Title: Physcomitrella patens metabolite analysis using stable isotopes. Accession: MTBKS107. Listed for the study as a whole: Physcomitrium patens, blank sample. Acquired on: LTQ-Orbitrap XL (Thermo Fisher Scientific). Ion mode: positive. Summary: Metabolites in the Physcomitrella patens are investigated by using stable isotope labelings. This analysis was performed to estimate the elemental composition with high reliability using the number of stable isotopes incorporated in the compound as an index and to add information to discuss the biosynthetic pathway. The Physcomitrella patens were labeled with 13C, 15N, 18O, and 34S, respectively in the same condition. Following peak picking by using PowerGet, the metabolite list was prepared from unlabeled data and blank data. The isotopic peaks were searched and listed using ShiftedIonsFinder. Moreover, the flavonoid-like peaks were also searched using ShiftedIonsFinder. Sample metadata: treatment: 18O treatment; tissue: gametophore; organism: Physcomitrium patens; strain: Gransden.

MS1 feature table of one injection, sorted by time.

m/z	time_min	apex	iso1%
790.523	40.53	5.5e4	46
916.608	40.53	5.4e4	-
226.155	40.53	3.1e4	-
704.486	40.58	1.7e4	33
397.201	40.69	7.1e4	22
515.275	40.69	3.0e4	32
790.493	40.69	1.5e4	53
415.189	40.69	1.5e4	-
437.194	40.73	1.2e5	24
119.086	40.73	1.1e5	-
281.138	40.73	1.1e5	13
531.274	40.73	1.1e5	29
867.372	40.73	1.0e5	49
860.458	40.73	8.7e4	52
165.076	40.73	8.7e4	-
453.167	40.73	8.5e4	30
499.281	40.73	8.3e4	28
488.301	40.73	7.7e4	24
851.398	40.73	6.7e4	42
135.080	40.73	5.9e4	-
295.118	40.73	5.6e4	18
526.291	40.73	5.5e4	29
255.582	40.73	5.1e4	28
247.596	40.73	3.8e4	26
485.265	40.73	3.5e4	25
508.270	40.73	2.7e4	26
473.265	40.73	2.5e4	38
474.249	40.73	1.8e4	-
874.474	40.73	1.6e4	49
1342.805	40.73	1.6e4	71
515.137	40.73	1.5e4	-
1108.701	40.73	1.5e4	58
514.129	40.73	1.4e4	-
415.224	40.76	4.2e4	-
415.196	40.76	3.8e4	-
432.251	40.76	3.1e4	-
432.224	40.76	2.5e4	-
256.227	40.76	1.8e4	-
446.266	40.76	1.5e4	-
460.285	40.76	1.4e4	-
217.180	40.84	1.0e5	7
129.127	40.84	8.3e4	-
199.169	40.84	4.6e4	11
111.117	40.84	3.6e4	-
569.457	40.84	3.2e4	-
456.683	40.84	2.4e4	56
457.686	40.84	1.8e4	-
358.368	40.88	1.4e5	23
655.390	40.88	2.9e4	34
672.417	40.88	2.8e4	42
552.402	40.88	2.2e4	-
493.337	40.88	1.7e4	-
915.604	40.97	9.2e4	-
636.424	40.97	6.1e4	30
731.509	40.97	4.8e4	48
289.253	40.97	2.3e4	-
291.257	40.97	1.5e4	-
933.555	41.01	3.4e4	57
475.765	41.01	1.6e4	-
314.342	41.06	4.2e4	19
601.414	41.06	1.6e4	41
735.541	41.06	1.4e4	-
374.363	41.15	1.3e5	20
520.340	41.15	6.8e4	27
751.526	41.15	4.2e4	-
440.410	41.20	7.1e4	27
497.311	41.20	2.5e4	30
532.348	41.20	2.0e4	31
409.347	41.20	1.6e4	-
483.250	41.24	3.2e4	-
244.191	41.29	3.0e4	-
913.579	41.29	2.9e4	-
917.611	41.29	1.8e4	-
867.474	41.33	1.5e4	-
404.319	41.38	4.9e4	-
784.476	41.38	1.4e4	-
390.303	41.42	6.6e4	-
934.637	41.42	5.5e4	-
477.279	41.47	1.4e4	-
592.502	41.56	6.7e4	-
326.378	41.56	3.9e4	19
415.212	41.61	2.2e4	-
755.558	41.61	2.1e4	-
228.196	41.61	1.7e4	-
217.180	41.79	1.2e5	12
199.169	41.79	8.5e4	12
664.456	41.79	6.3e4	38
1129.349	41.79	5.4e4	41
111.117	41.79	3.1e4	-
1128.346	41.79	2.7e4	-
342.254	41.93	3.1e4	-
386.363	41.93	2.4e4	-
1130.685	41.93	1.4e4	-
587.424	41.97	1.6e4	48
583.415	42.02	2.9e4	46
1130.017	42.06	2.9e4	49
315.093	42.16	1.2e5	18
540.426	42.16	6.5e4	24
224.063	42.16	4.9e4	-
1128.680	42.20	3.9e4	126
574.491	42.20	1.5e4	-
754.555	42.25	7.6e4	-
605.142	42.29	3.5e4	-
671.340	42.34	4.4e4	32
1129.683	42.34	4.3e4	-
546.356	42.34	1.7e4	-
668.413	42.38	1.8e4	30
213.149	42.43	6.5e4	-
838.523	42.43	5.1e4	51
573.488	42.48	3.7e4	-
381.243	42.48	2.0e4	-
593.505	42.48	1.4e4	-
496.340	42.61	7.0e4	22
281.248	42.75	2.3e4	-
694.465	42.80	1.6e4	-
285.224	42.80	1.4e4	-
280.264	42.89	1.4e4	-
480.309	42.98	4.5e4	20
728.425	43.02	3.9e4	36
808.570	43.07	6.8e4	48
693.388	43.11	2.8e4	-
536.165	43.11	2.0e4	-
312.363	43.16	3.3e4	24
678.471	43.20	1.1e5	38
313.274	43.20	2.8e4	-
287.237	43.20	2.1e4	-
886.516	43.24	5.3e4	51
523.327	43.24	4.8e4	26
558.364	43.24	4.8e4	27
527.373	43.24	3.6e4	28
851.479	43.24	2.1e4	59
1241.535	43.24	2.0e4	84
689.426	43.29	3.4e4	48
485.288	43.33	5.9e4	28
467.277	43.33	2.9e4	43
534.364	43.38	5.2e4	21
499.327	43.38	4.1e4	25
355.284	43.38	1.4e4	-
279.159	43.42	1.9e4	-
618.377	43.51	1.4e4	28
643.253	43.55	2.6e4	-
683.465	43.64	4.5e4	-
886.516	43.64	2.0e4	64
689.426	43.64	1.5e4	-
527.373	43.64	1.5e4	28
726.470	43.68	7.7e4	42
685.481	43.68	2.8e4	-
345.282	43.73	4.2e4	-
558.363	43.73	3.6e4	31
379.284	43.73	2.2e4	-
541.337	43.73	1.6e4	32
468.441	43.86	1.1e5	32
684.468	43.86	1.7e4	-
280.263	43.99	2.5e4	-
522.356	44.13	8.4e4	25
884.500	44.13	3.8e4	50
867.474	44.13	3.4e4	48
200.201	44.13	2.0e4	-
774.492	44.27	4.4e4	40
488.271	44.27	2.6e4	-
618.517	44.27	1.7e4	22
833.518	44.31	5.9e4	-
779.567	44.31	3.1e4	46
941.620	44.31	1.6e4	-
762.492	44.40	1.3e5	43
757.525	44.40	9.2e4	-
595.472	44.40	5.3e4	-
690.470	44.40	4.6e4	37
617.514	44.40	3.7e4	-
893.526	44.40	2.4e4	63
488.773	44.40	1.6e4	-
825.484	44.45	5.3e4	41
842.511	44.45	4.9e4	34
884.500	44.45	3.3e4	47
867.474	44.45	2.4e4	-
813.463	44.45	1.9e4	-
849.463	44.45	1.6e4	-
928.563	44.45	1.6e4	-
882.506	44.45	1.5e4	38
102.091	44.49	1.4e5	-
496.257	44.49	3.9e4	61
610.372	44.53	9.0e4	31
959.570	44.53	6.7e4	-
853.495	44.53	1.9e4	-
654.509	44.53	1.5e4	47
975.544	44.53	1.5e4	64
777.542	44.58	6.5e4	-
335.258	44.58	6.4e4	-
758.528	44.58	4.5e4	28
596.476	44.58	2.5e4	23
960.574	44.67	3.5e4	-
706.465	44.67	2.5e4	33
327.078	44.85	3.1e4	-
708.490	44.85	1.5e4	-
303.232	44.89	1.4e4	-
568.457	44.94	1.0e5	29
102.091	44.98	1.3e5	-
958.646	44.98	6.1e4	53
658.416	44.98	3.2e4	37
846.609	44.98	1.7e4	-
522.355	45.03	3.2e4	30
834.521	45.03	2.7e4	-
671.465	45.03	2.3e4	-
102.091	45.12	9.9e4	-
528.411	45.12	1.5e4	31
552.330	45.16	2.2e4	28
842.511	45.16	1.5e4	41
850.544	45.21	3.2e4	49
620.437	45.21	1.7e4	37
279.126	45.26	7.2e4	-
624.387	45.30	1.5e4	41
912.531	45.30	1.4e4	59
329.287	45.35	3.9e4	-
852.538	45.35	3.4e4	54
484.384	45.35	1.5e4	-
709.392	45.44	1.9e4	-
576.411	45.44	1.5e4	-
296.258	45.49	2.7e4	-
874.516	45.53	2.3e4	51
839.479	45.53	1.5e4	43
888.532	45.63	5.3e4	48
529.389	45.63	3.2e4	28
853.494	45.63	2.2e4	53
912.532	45.63	1.4e4	43
691.442	45.67	5.1e4	41
316.285	45.72	4.9e4	21
729.420	45.72	2.7e4	42
702.470	45.76	2.3e4	44
354.319	45.81	5.1e4	22
328.275	45.81	4.1e4	-
643.588	45.81	3.6e4	38
461.330	45.81	1.7e4	-
433.368	45.81	1.4e4	-
802.555	45.86	5.8e4	33
662.439	45.86	4.3e4	-
641.505	45.86	2.1e4	-
295.227	45.86	1.5e4	-
235.169	45.90	2.2e4	-
824.508	45.90	1.5e4	54
702.507	45.99	2.1e4	44
745.416	45.99	1.7e4	-
824.537	46.04	1.7e4	-
820.584	46.09	6.3e4	-
705.421	46.09	2.9e4	33
788.507	46.09	2.5e4	48
656.401	46.09	2.4e4	27
697.480	46.09	2.2e4	-
893.490	46.09	1.6e4	50
541.404	46.09	1.5e4	-
680.480	46.13	8.9e4	47
568.428	46.13	7.6e4	38
708.512	46.13	7.1e4	-
551.425	46.13	4.1e4	43
595.472	46.13	2.3e4	-
763.518	46.13	2.0e4	-
729.421	46.18	2.9e4	41
764.459	46.18	2.2e4	43
567.420	46.22	2.2e4	-
658.416	46.36	3.2e4	33
783.541	46.36	3.0e4	-
910.516	46.36	2.6e4	-
721.416	46.36	2.0e4	39
758.529	46.36	1.8e4	28
336.261	46.36	1.6e4	-
337.274	46.36	1.5e4	-
801.551	46.41	1.1e5	-
663.454	46.41	8.8e4	-
695.500	46.41	5.9e4	23
764.538	46.41	4.4e4	45
601.425	46.41	3.1e4	-
709.515	46.41	3.0e4	-
780.453	46.41	2.5e4	50
745.416	46.41	1.9e4	-
832.594	46.41	1.5e4	-
886.516	46.45	8.7e4	43
869.490	46.45	5.0e4	61
707.437	46.45	2.1e4	43
800.507	46.45	1.9e4	46
851.479	46.45	1.8e4	66
341.094	46.54	1.5e4	-
297.083	46.68	4.5e4	-
726.469	46.81	1.4e4	38
536.265	46.85	2.4e4	34
522.249	46.85	1.5e4	-
722.460	46.89	2.4e4	36
475.297	46.94	3.5e4	26
639.282	46.94	2.2e4	33
338.353	46.94	1.9e4	-
806.554	46.94	1.5e4	-
506.339	46.94	1.4e4	-
338.331	47.02	2.0e4	33
559.436	47.06	2.4e4	-
738.515	47.11	5.8e4	45
492.324	47.11	1.8e4	27
338.335	47.15	3.9e4	-
694.496	47.28	1.4e5	-
359.258	47.28	7.9e4	21
361.274	47.28	6.2e4	21
807.541	47.28	6.1e4	57
675.676	47.28	2.6e4	-
736.543	47.28	2.4e4	-
1025.560	47.28	2.2e4	65
521.265	47.28	2.1e4	-
1009.586	47.32	7.3e4	59
660.432	47.32	4.8e4	41
372.347	47.32	2.1e4	-
645.488	47.32	2.0e4	59
625.395	47.32	1.4e4	-
698.447	47.45	1.5e4	-
984.663	47.53	4.2e4	-
860.589	47.53	3.6e4	63
770.578	47.53	3.3e4	47
297.242	47.53	2.7e4	18
643.530	47.53	2.2e4	-
415.357	47.53	1.7e4	34
722.505	47.53	1.6e4	47
621.271	47.67	1.0e5	39
601.426	47.67	5.7e4	-
958.647	47.67	2.3e4	-
678.479	47.71	2.6e4	33
985.666	47.71	2.3e4	32
600.418	47.71	1.7e4	-
826.516	47.80	9.9e4	44
791.479	47.80	4.9e4	46
786.492	47.80	3.2e4	40
629.426	47.80	1.6e4	32
279.159	47.85	4.6e4	14
149.023	47.85	2.0e4	-
634.453	47.99	2.7e4	37
981.635	47.99	1.5e4	41
298.274	48.03	4.2e4	16
280.264	48.03	2.1e4	-
329.316	48.03	2.0e4	-
959.571	48.13	1.5e4	52
801.552	48.17	1.4e5	49
955.619	48.17	8.5e4	31
783.541	48.17	3.7e4	52
590.427	48.17	2.8e4	29
686.439	48.17	1.7e4	48
750.479	48.17	1.5e4	44
696.432	48.26	2.2e4	44
710.448	48.26	2.1e4	36
688.501	48.31	2.1e4	41
826.516	48.36	3.5e4	46
832.594	48.36	3.0e4	46
688.455	48.36	1.6e4	38
823.534	48.40	8.3e4	-
839.507	48.40	3.0e4	47
546.400	48.40	2.6e4	27
594.377	48.45	7.8e4	32
724.464	48.49	1.1e5	40
689.426	48.49	7.4e4	40
527.374	48.49	6.1e4	39
645.269	48.49	3.2e4	36
729.419	48.49	2.7e4	40
824.537	48.54	3.9e4	-
502.374	48.54	1.6e4	24
746.448	48.63	1.5e4	36
652.419	48.68	1.5e4	34
660.541	48.68	1.5e4	41
602.429	48.73	2.1e4	-
617.420	48.73	1.9e4	44
660.432	48.77	4.5e4	30
600.418	48.77	1.7e4	-
284.295	49.00	6.3e4	17
738.479	49.04	3.1e4	-
692.422	49.04	1.6e4	42
658.417	49.04	1.5e4	-
401.215	49.08	2.0e4	44
764.493	49.08	1.7e4	-
644.495	49.08	1.4e4	26
698.448	49.12	2.3e4	41
1494.002	49.16	6.9e4	97
1041.779	49.16	4.7e4	72
1055.759	49.16	1.4e4	82
567.441	49.20	1.0e5	39
307.227	49.20	6.3e4	20
705.421	49.20	5.4e4	44
722.448	49.20	3.9e4	45
817.558	49.20	3.2e4	-
1023.768	49.20	2.2e4	72
764.504	49.24	2.0e4	-
831.573	49.28	7.0e4	45
834.573	49.28	2.4e4	61
806.542	49.28	2.2e4	37
764.558	49.28	1.9e4	50
585.468	49.28	1.7e4	-
445.368	49.28	1.7e4	-
848.588	49.28	1.6e4	58
792.562	49.32	7.6e4	44
626.478	49.32	4.6e4	43
585.433	49.36	1.5e4	-
1498.036	49.45	1.5e4	115
310.311	49.58	6.4e4	20
461.330	49.58	1.7e4	-
963.605	49.62	1.4e5	59
783.541	49.62	6.8e4	52
621.488	49.62	3.6e4	38
994.647	49.62	2.3e4	56
1047.674	49.62	2.1e4	66
